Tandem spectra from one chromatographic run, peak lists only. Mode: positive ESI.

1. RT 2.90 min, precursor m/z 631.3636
         m/z         Int.
      93.070          195
     177.114          212
     181.053          236
     212.122          220
     267.151          228
     314.142          195
     344.173          309
     371.081          195
     473.288          195
     510.672          204
     566.823          195
     615.312          261
     628.879          244
     629.315         9999

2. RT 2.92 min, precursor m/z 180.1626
         m/z         Int.
     100.991          651
     101.042          651
     101.095         1950
     107.070         7182
     119.057         1355
     126.046          651
     128.062          704
     141.071          813
     145.015         2250
     154.075         4877
     163.029          867
     163.132         9999
     164.136          704
     178.118          786

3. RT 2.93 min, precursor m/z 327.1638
         m/z         Int.
     107.070         3125
     119.083          612
     131.046          934
     133.065          628
     137.060         3623
     138.059          676
     163.076         2221
     163.133         9999
     164.136          886
     186.072          709
     263.104         1143
     285.280         1063
     295.135         1820
     327.161         1643

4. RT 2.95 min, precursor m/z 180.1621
         m/z         Int.
     101.098         1993
     107.071         6308
     108.071         1177
     118.042         1405
     126.042          915
     128.061          915
     135.045         1242
     147.044         5522
     148.049          915
     149.044          915
     154.074         2124
     161.059         3955
     163.133         9999
     164.135         1078

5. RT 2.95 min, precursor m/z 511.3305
         m/z         Int.
     132.053          316
     167.076          258
     177.058          258
     181.047         1241
     182.055          445
     183.085          258
     199.070          316
     245.137          386
     267.156         9999
     268.159         1710
     269.160          363
     295.111          281
     343.097          304
     509.197          293

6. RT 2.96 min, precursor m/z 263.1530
         m/z         Int.
      97.101         1280
     125.096         5698
     133.102          991
     153.092         1014
     171.101         6352
     172.106          991
     173.133          942
     189.112         7172
     209.155         1643
     227.128         9760
     227.163         1643
     228.132         2174
     245.138         9999
     246.142         2729

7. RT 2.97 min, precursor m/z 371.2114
         m/z         Int.
      91.055         1745
     121.105         1911
     122.071         1274
     133.101         9999
     135.080         1440
     137.097         5844
     138.104         1302
     149.131         2492
     165.129         1883
     191.144         7035
     192.147         1357
     209.153         6816
     210.156         1302
     369.219         1495

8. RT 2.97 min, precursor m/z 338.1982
         m/z         Int.
     133.085         1236
     166.090         1225
     188.103         1177
     196.087          797
     207.054          951
     210.115         2283
     232.131         1973
     233.072         1059
     276.159          761
     318.697          856
     319.197          833
     329.187         9999
     329.689         5575
     330.188         1106

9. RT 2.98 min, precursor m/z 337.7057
         m/z         Int.
     133.086         1349
     166.090          703
     177.112          923
     188.103         1185
     210.116         1057
     232.131         1083
     233.069          867
     254.144          757
     318.196         1896
     318.698          923
     326.710          716
     327.211          562
     329.188         9999
     329.689         2909

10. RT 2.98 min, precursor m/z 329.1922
         m/z         Int.
     133.086         8500
     144.077         3468
     166.090         4362
     177.112         6289
     188.103         4648
     199.126         2686
     210.116         4111
     221.137         4240
     232.129         3217
     243.153         1545
     254.142         1983
     318.197         9999
     318.698         5184
     319.199         1332

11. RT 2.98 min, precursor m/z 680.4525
         m/z         Int.
     102.057         9999
     175.067         5553
     192.045         5776
     337.095         5553
     337.162         9331
     436.216         5776
     563.599         5333
     611.029         5998
     618.082         5553
     635.385         9331
     636.377         7995
     651.023         5776
     676.345         5553
     677.339         8218

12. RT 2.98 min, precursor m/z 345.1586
         m/z         Int.
     138.032         1007
     140.034          984
     147.042         1194
     163.076          937
     182.060         1030
     185.115         9999
     186.117          867
     205.013         1311
     235.094         1100
     248.033         1030
     249.045         1359
     293.068         1780
     337.095         1382
     345.157         8783

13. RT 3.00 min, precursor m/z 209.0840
         m/z         Int.
     122.069         1164
     131.049         1089
     132.054          987
     145.030         2202
     146.034         1139
     147.047         2253
     149.059         3545
     159.051         1139
     177.054         6606
     178.060         1924
     181.084         2051
     191.071         4606
     194.052         1570
     209.081         9999

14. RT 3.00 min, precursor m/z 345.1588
         m/z         Int.
     105.030         1410
     138.032          998
     147.035          586
     159.986          607
     163.077         2147
     164.081          607
     185.115         9999
     211.073          846
     249.037          651
     309.108          781
     325.196          586
     329.193          825
     343.182          781
     345.155         2429

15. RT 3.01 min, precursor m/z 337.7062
         m/z         Int.
     133.085         1409
     144.076         1114
     166.090         1094
     188.103         1135
     199.125          669
     210.117          881
     232.131          912
     301.160          638
     307.175          790
     318.195         3029
     318.699         1814
     329.187         9999
     329.689         4904
     330.190         1600

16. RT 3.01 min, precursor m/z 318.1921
         m/z         Int.
     102.069         1671
     111.074         1642
     124.080         1338
     133.085         9999
     155.098         4650
     177.111         9086
     199.126         4650
     200.124         1367
     221.138         6747
     243.150         1946
     265.164         2279
     283.155         5561
     284.166         1671
     301.165         1854

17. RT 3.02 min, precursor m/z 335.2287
         m/z         Int.
     109.065         1395
     167.068         1356
     186.129         1202
     188.100         1511
     210.114         1744
     223.108         1279
     232.131         1783
     254.143         1434
     285.161         1821
     315.156         1202
     318.196         8837
     326.710         1666
     329.187         9999
     329.689         3877

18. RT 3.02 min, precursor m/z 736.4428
         m/z         Int.
     111.046         1905
     133.087         1761
     155.070         1999
     159.117         1286
     193.049         1619
     265.164         1761
     319.091         1571
     437.236         2428
     499.253         1428
     596.540         1333
     702.196         1571
     719.407         9999
     720.408         2094
     721.428         1523

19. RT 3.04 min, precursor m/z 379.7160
         m/z         Int.
      97.099         1476
     122.043          820
     123.048          710
     125.095         1666
     143.111          984
     171.101         7924
     172.105         1612
     182.080          738
     189.112         9999
     190.115         2868
     247.139          874
     248.141         1803
     249.139         1011
     378.161         1147

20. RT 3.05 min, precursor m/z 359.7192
         m/z         Int.
     133.086         1317
     166.090          446
     177.111          542
     188.103          674
     210.118          720
     232.130          718
     254.143          548
     340.210         3237
     340.711         1407
     348.723         1896
     349.224          786
     351.201         9999
     351.703         3603
     352.203          801

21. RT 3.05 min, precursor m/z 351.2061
         m/z         Int.
     133.086         5156
     144.077         1512
     155.100         1089
     166.090         2455
     177.113         3239
     188.104         3335
     199.126         1958
     210.116         2362
     221.139         2925
     232.130         1206
     243.151         1401
     254.142         1478
     340.210         9999
     340.711         5014

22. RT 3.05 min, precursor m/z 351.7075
         m/z         Int.
     133.086         7997
     144.077         3341
     166.090         7174
     177.113         4438
     188.103         9999
     199.125         1404
     210.117         9334
     221.138         2831
     232.130         3387
     254.142         3897
     329.188         1263
     340.209         1466
     340.712         8860
     341.213         3694

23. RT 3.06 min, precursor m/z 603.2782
         m/z         Int.
     116.070         1369
     209.048         1964
     227.059         4687
     245.072         3828
     246.073          776
     263.083         2573
     297.190          924
     325.188          973
     415.164         9999
     416.168         1254
     433.176          792
     472.258         1254
     473.256          825
     543.792          908

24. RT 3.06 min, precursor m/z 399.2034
         m/z         Int.
      95.046          543
     133.086          778
     197.085          566
     211.095         9999
     212.098          896
     213.099          755
     275.084          566
     334.141          590
     370.671          590
     378.161          566
     383.166         1510
     384.166          613
     396.222          566
     397.191          802

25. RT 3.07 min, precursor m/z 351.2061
         m/z         Int.
     133.086         5732
     166.091         2427
     177.112         3393
     188.103         3630
     210.116         2531
     221.139         2566
     232.130         2018
     243.151         1716
     254.143         1340
     340.210         9999
     340.711         5205
     341.213         1391
     348.722         1933
     351.201         9916

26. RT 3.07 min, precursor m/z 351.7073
         m/z         Int.
     133.086         7557
     134.090         1781
     144.077         4503
     166.089         7310
     177.112         4371
     188.102         9999
     210.117         8086
     232.130         5000
     254.142         3267
     276.156         1666
     340.210         2327
     340.710         8103
     341.212         3546
     351.702         7902

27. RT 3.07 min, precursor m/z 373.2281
         m/z         Int.
     109.100         4780
     119.085         1758
     122.104          809
     133.099         1160
     135.117         2863
     137.097         1001
     175.148         2619
     185.118         1037
     187.107         1001
     193.158         5043
     194.162         1739
     211.169         9999
     212.172         1582
     310.216          949

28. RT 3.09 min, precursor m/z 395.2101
         m/z         Int.
     129.050          485
     180.071          552
     183.071          508
     186.091          485
     187.101          485
     200.982          485
     230.120          508
     304.134          530
     349.183          861
     370.174          861
     375.200          773
     387.219          552
     391.184          640
     395.204         9999

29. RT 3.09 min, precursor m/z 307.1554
         m/z         Int.
     105.074         4311
     107.083         3448
     147.080         4139
     173.120         3448
     180.097         4139
     191.148         3792
     217.095         5000
     221.078         3276
     243.134         3792
     265.089         3620
     265.141         3966
     273.109         3620
     279.131         3448
     305.137         9999

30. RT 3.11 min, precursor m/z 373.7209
         m/z         Int.
     133.086         7374
     144.077         2232
     166.090         4234
     177.112         3671
     188.104         6238
     210.117         5000
     221.139         2410
     232.130         5543
     254.143         3382
     276.155         1799
     362.223         3830
     362.724         9999
     363.226         3182
     371.235         2191

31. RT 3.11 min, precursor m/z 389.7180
         m/z         Int.
     147.038         2007
     204.010         1839
     222.020         1271
     243.069         1304
     249.043         1439
     262.129         1538
     292.056         1538
     293.067         2274
     337.172         1238
     362.226         1538
     381.112         1238
     381.198         9999
     381.699         3812
     382.203         2040

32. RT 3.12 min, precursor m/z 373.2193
         m/z         Int.
     133.086         4729
     166.090         2146
     177.113         3049
     188.103         2478
     210.117         2307
     221.138         2636
     232.129         2239
     254.142         1355
     362.223         9906
     362.724         5346
     363.225         1500
     370.736         2436
     371.235         1583
     373.214         9999

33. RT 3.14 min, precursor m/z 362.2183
         m/z         Int.
     102.068         1197
     124.081         1499
     133.086         9999
     146.096         1654
     155.099         4733
     163.076         1297
     177.112         9652
     199.126         6279
     221.139         9394
     243.153         3984
     265.164         2551
     326.233         6865
     340.208         1243
     362.224         8070

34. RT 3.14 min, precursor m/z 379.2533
         m/z         Int.
     133.085         2124
     166.088          531
     177.113         1209
     233.068          542
     254.142         1209
     298.176          610
     362.224         5707
     362.722         1808
     370.735         4484
     371.235         3130
     372.236          633
     373.214         9999
     373.714         2802
     379.250          859

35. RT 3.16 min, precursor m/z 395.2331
         m/z         Int.
     133.086         4084
     177.113         2430
     188.103         1612
     210.117         2522
     221.139         2549
     232.130         2600
     243.152         1725
     254.143         2095
     384.236         9091
     384.738         5912
     385.239         1706
     392.750         3557
     393.250         2573
     395.228         9999

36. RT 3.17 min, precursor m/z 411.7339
         m/z         Int.
     133.088         1935
     138.035         2861
     147.038         1734
     160.983         1612
     177.111         1653
     240.117         1774
     284.143         1693
     295.067         2218
     403.215         9999
     403.714         5723
     404.214         3063
     404.704         1653
     404.734         1653
     410.198         1935

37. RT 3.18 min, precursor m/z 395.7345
         m/z         Int.
     133.086         9999
     166.090         2802
     177.112         4869
     188.104         4205
     210.116         5396
     221.138         3667
     232.129         6106
     254.144         3264
     384.236         6911
     384.738         8087
     385.237         4795
     392.748         3258
     393.250         4301
     393.750         3027

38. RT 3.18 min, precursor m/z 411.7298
         m/z         Int.
     120.081         2158
     133.083         2210
     138.032         2473
     147.035         2053
     154.047         1632
     203.079         1684
     262.125         2315
     337.088         1789
     377.238         1789
     403.212         9999
     403.717         7631
     404.217         2527
     406.214         2158
     409.224         2315

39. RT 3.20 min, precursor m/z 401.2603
         m/z         Int.
     133.086         2737
     210.115          746
     221.138          793
     243.153          901
     254.141         1123
     384.235         4526
     384.735         2401
     392.749         9042
     393.250         3672
     393.746          834
     395.227         9999
     395.729         4511
     396.228         1130
     401.263         2051

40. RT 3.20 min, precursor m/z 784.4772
         m/z         Int.
      89.063         1085
     177.111         1395
     221.140         1939
     251.104         2093
     265.164         1163
     309.192         1783
     309.218         2908
     311.221         1163
     388.272         1046
     573.335         1124
     687.704         1085
     767.465         9999
     768.467         3023
     780.603         1085

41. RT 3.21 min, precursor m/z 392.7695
         m/z         Int.
     120.080         2276
     133.084         2317
     166.091         1666
     177.110         2276
     188.103         2398
     221.138         4389
     233.077         2561
     233.113         1423
     243.148         4592
     265.164         4431
     384.236         9999
     384.741         3049
     385.241         1950
     391.166         2439

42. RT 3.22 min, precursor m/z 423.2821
         m/z         Int.
     133.086          871
     177.112          593
     221.138          431
     232.129          379
     254.143          377
     276.157          525
     406.249         3811
     406.750         1248
     414.763         8900
     415.263         3488
     415.764          923
     417.240         9999
     417.741         3676
     418.242          719

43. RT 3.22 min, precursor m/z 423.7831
         m/z         Int.
     133.086         1382
     177.112          828
     210.116          542
     232.129          604
     254.143          621
     406.248         3186
     406.751         1642
     407.251          530
     414.763         8759
     415.263         3532
     415.764          938
     417.240         9999
     417.741         3962
     418.242          909

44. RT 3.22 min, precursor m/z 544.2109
         m/z         Int.
     125.060          996
     133.085          870
     153.057         1395
     154.064         1033
     155.071          833
     177.110         1431
     181.050         9999
     182.054          960
     185.080         2917
     199.060         2500
     243.125         1431
     331.178          960
     337.100         1902
     343.102         3134

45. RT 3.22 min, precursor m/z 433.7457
         m/z         Int.
     147.035         1376
     181.048         2232
     182.064         1131
     205.084         1254
     233.078         2324
     240.118         1193
     263.057         1131
     292.060         1467
     406.759         1467
     417.154         2048
     425.227         9999
     425.727         6576
     426.229         1437
     431.210         1406

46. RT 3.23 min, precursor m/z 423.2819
         m/z         Int.
     133.086         1620
     177.112         1031
     221.139          524
     232.131          423
     254.141          447
     276.157          467
     406.249         3193
     406.750         1551
     414.762         8730
     415.263         3681
     415.767          837
     417.241         9999
     417.742         3598
     418.242          632

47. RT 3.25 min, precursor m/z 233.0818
         m/z         Int.
     109.102          572
     115.075          434
     151.932          454
     170.063          414
     173.078          395
     176.054          454
     177.032          395
     195.101          454
     196.072          454
     211.066          454
     215.061          434
     223.116          572
     231.092          493
     233.078         9999

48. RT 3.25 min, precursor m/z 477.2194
         m/z         Int.
     195.075         1583
     205.106         1776
     211.075         2549
     223.072         1506
     224.082         1467
     237.088         2355
     249.092         1930
     279.138         9999
     280.143         1969
     297.147         7065
     298.151         2895
     313.090         1737
     447.240         1428
     447.731         2510

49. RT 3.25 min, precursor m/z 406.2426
         m/z         Int.
     133.086         6103
     155.098         3005
     177.113         7826
     195.125         1220
     199.125         2619
     221.139         4672
     233.077         1071
     265.162         2768
     266.170         1131
     287.171         1399
     362.216         1131
     395.223         1904
     397.241         1279
     406.248         9999

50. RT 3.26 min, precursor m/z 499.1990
         m/z         Int.
      93.035          835
     125.060         1016
     151.039         9999
     152.041         2087
     153.055         1578
     154.063         1543
     169.050         2123
     185.080         2178
     186.085          617
     276.100          563
     295.081         1778
     296.087         1161
     313.094         3193
     499.192         2922

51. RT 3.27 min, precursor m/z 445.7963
         m/z         Int.
     133.086         1221
     177.111          922
     221.138          455
     232.128          515
     254.142          601
     276.155          596
     428.261         2341
     428.763         1089
     436.775         9540
     437.277         4353
     437.780         1249
     439.253         9999
     439.754         3947
     440.257          975

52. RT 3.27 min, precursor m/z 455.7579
         m/z         Int.
     133.084         1190
     138.030          804
     189.054          952
     218.102         1577
     249.050         1250
     295.132         2380
     337.088         1608
     403.213         1339
     425.214         1279
     447.239         9999
     447.743         4880
     448.243         1994
     449.276          833
     453.284         2232

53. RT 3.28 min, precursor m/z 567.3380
         m/z         Int.
     133.085         9999
     177.118         9300
     239.145         8371
     287.160         6044
     294.169         6044
     337.106         6974
     343.098         6974
     382.173         6278
     447.878         6743
     493.309         6278
     519.013         6278
     553.296         6044
     554.517         6278
     564.359         8371

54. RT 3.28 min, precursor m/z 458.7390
         m/z         Int.
     133.090         3295
     174.998         3067
     189.049         3180
     199.146         2953
     245.121         4545
     265.103         3295
     428.770         3067
     447.243         7040
     447.742         5112
     448.237         7950
     455.748         7270
     456.233         9999
     456.256         9089
     457.206         6589

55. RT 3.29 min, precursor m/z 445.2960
         m/z         Int.
     133.086         1648
     177.113          925
     188.103          714
     254.142          596
     298.169          631
     428.261         2531
     428.763         1337
     436.776         9394
     437.277         5561
     437.778         1700
     438.276          666
     439.253         9999
     439.755         4221
     440.252         1100

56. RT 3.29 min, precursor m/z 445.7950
         m/z         Int.
     102.067          603
     133.086         1938
     177.112         1466
     254.143          884
     265.167          671
     428.262         2651
     428.766         1130
     436.774         9999
     437.277         4848
     437.777         1390
     439.253         8778
     439.754         4397
     440.255          925
     445.789         3850

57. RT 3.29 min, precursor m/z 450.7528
         m/z         Int.
     133.086         3301
     166.093         1792
     177.110         1673
     188.103         2758
     210.115         1957
     254.142         2074
     276.153         2004
     320.176         1603
     439.253         8062
     439.754         9999
     440.254         3772
     447.766         9386
     448.264         5023
     448.768         4077

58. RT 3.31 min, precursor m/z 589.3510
         m/z         Int.
     129.048          859
     133.087         2130
     231.180          962
     237.081          928
     239.072          893
     261.036          893
     265.151          893
     283.172          893
     360.152         1272
     472.242          893
     568.153          928
     587.192          997
     587.336         1443
     589.347         9999

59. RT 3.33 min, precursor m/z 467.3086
         m/z         Int.
     133.086         1704
     177.113          655
     221.137          428
     276.156          473
     450.274         1848
     450.776          976
     458.788         9999
     459.290         3733
     459.790         1244
     460.292          501
     461.267         8734
     461.769         3122
     462.269          982
     467.302         9062

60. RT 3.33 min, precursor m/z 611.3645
         m/z         Int.
     129.055          560
     147.043          934
     331.173          679
     349.183          696
     437.238          509
     567.326          645
     567.831          628
     600.338         1256
     601.339          679
     608.370          696
     608.846         1885
     609.357         1341
     609.844          645
     611.356         9999

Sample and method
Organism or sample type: Homo sapiens
MS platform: maXis
Study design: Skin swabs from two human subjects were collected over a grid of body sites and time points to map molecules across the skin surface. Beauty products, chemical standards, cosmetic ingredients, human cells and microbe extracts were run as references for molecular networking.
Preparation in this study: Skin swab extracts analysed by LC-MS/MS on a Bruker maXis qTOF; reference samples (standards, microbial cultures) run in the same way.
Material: skin swab
Title: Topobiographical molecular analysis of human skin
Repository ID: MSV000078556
